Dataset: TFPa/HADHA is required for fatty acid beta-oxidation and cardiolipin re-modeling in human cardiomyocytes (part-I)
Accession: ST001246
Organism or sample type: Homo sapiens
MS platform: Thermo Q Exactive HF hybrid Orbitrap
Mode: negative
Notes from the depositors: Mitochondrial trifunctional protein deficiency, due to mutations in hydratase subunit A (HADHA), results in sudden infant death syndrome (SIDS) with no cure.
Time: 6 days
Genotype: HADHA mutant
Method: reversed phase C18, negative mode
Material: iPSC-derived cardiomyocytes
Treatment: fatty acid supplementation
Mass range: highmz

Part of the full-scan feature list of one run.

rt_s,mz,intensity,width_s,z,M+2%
737,1722.374,1.9e4,12,1,-
737,1256.249,1.8e4,5,1,-
737,1487.094,1.8e4,3,-,-
737,1358.133,1.8e4,11,-,-
737,1378.432,1.8e4,4,-,-
737,1834.441,1.6e4,11,-,-
737,1818.416,1.5e4,24,-,-
737,1426.129,1.7e4,3,1,-
737,1358.369,1.6e4,2,-,-
738,1240.245,2.2e4,4,1,61
738,1338.053,2.1e4,3,1,-
739,1512.350,5.8e4,1,1,-
739,1208.263,2.1e4,9,1,-
739,1376.143,1.6e4,11,-,-
739,1226.233,1.6e4,4,1,-
739,1254.262,1.6e4,5,1,-
739,1643.788,6.4e4,9,-,-
739,1306.373,3.7e4,4,1,-
739,1504.219,3.1e4,4,-,-
739,1294.376,3.1e4,4,-,-
739,1544.191,2.5e4,2,-,-
739,1326.326,2.1e4,6,-,-
739,1423.050,1.9e4,10,-,-
739,1284.282,1.9e4,8,1,102
739,1272.275,1.8e4,7,-,-
739,1379.435,1.8e4,5,-,-
739,1298.297,1.8e4,7,1,-
739,1320.391,1.8e4,9,-,-
739,1422.473,1.6e4,6,1,-
739,1436.484,1.6e4,4,-,-
739,1300.306,2.1e4,5,-,-
739,1295.377,2.0e4,7,-,-
740,1421.484,1.7e4,4,-,-
740,1321.393,1.6e4,9,-,-
740,1313.316,1.5e4,6,-,-
741,1562.402,2.6e4,2,1,70
741,1576.418,6.4e4,2,1,73
741,1228.251,5.2e4,3,-,-
741,1849.560,3.6e4,20,-,-
741,1672.824,3.6e4,7,1,-
